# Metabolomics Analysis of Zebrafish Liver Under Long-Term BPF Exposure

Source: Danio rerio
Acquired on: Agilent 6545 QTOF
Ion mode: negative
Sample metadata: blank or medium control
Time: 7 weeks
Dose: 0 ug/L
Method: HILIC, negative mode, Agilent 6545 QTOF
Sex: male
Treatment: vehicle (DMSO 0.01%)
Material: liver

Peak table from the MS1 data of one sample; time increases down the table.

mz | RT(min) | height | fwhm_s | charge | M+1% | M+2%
568.2 | 2.72 | 3.8e2 | 9 | - | - | -
477.2 | 2.77 | 3.5e2 | 6 | - | - | -
532.1 | 2.77 | 3.4e2 | 16 | - | - | -
105.9 | 2.80 | 4.0e2 | 85 | - | - | -
71.0 | 2.85 | 4.0e2 | 9 | - | - | -
256.1 | 2.85 | 3.6e2 | 23 | - | - | -
183.0 | 2.91 | 3.1e2 | 30 | - | - | -
517.1 | 2.98 | 2.9e2 | 10 | - | - | -
288.2 | 3.05 | 2.7e2 | 8 | - | - | -
256.2 | 3.06 | 3.3e2 | 15 | - | - | -
101.0 | 3.10 | 3.9e2 | 20 | - | - | -
297.2 | 3.13 | 4.1e2 | 52 | - | - | -
454.2 | 3.13 | 2.7e2 | 8 | - | - | -
272.9 | 3.16 | 3.8e2 | 51 | - | - | -
85.0 | 3.16 | 3.0e2 | 18 | - | - | -
238.1 | 3.16 | 2.9e2 | 7 | - | - | -
103.0 | 3.25 | 4.0e2 | 10 | - | - | -
663.2 | 3.25 | 3.6e2 | 20 | - | - | -
197.0 | 3.25 | 3.0e2 | 10 | - | - | -
384.1 | 3.26 | 3.7e2 | 11 | - | - | -
150.0 | 3.28 | 3.3e2 | 14 | - | - | -
284.3 | 3.30 | 3.3e2 | 52 | - | - | -
256.2 | 3.36 | 3.5e2 | 18 | - | - | -
93.0 | 3.44 | 2.8e2 | 6 | - | - | -
173.0 | 3.48 | 2.6e2 | 10 | - | - | -
359.0 | 3.51 | 4.0e2 | 16 | - | - | -
125.9 | 3.54 | 3.0e2 | 30 | - | - | -
101.0 | 3.56 | 3.5e2 | 13 | - | - | -
85.0 | 3.58 | 3.3e2 | 21 | - | - | -
174.0 | 3.59 | 3.0e2 | 32 | - | - | -
272.9 | 3.81 | 3.2e2 | 10 | - | - | -
71.0 | 3.81 | 3.0e2 | 17 | - | - | -
101.1 | 3.83 | 3.7e2 | 11 | - | - | -
190.0 | 3.83 | 3.0e2 | 19 | - | - | -
254.0 | 3.84 | 3.9e2 | 24 | - | - | -
256.2 | 3.89 | 3.0e2 | 20 | - | - | -
343.1 | 3.93 | 3.2e2 | 6 | - | - | -
157.1 | 3.99 | 4.1e2 | 12 | - | - | -
173.0 | 4.03 | 3.4e2 | 22 | - | - | -
203.1 | 4.04 | 3.4e2 | 10 | - | - | -
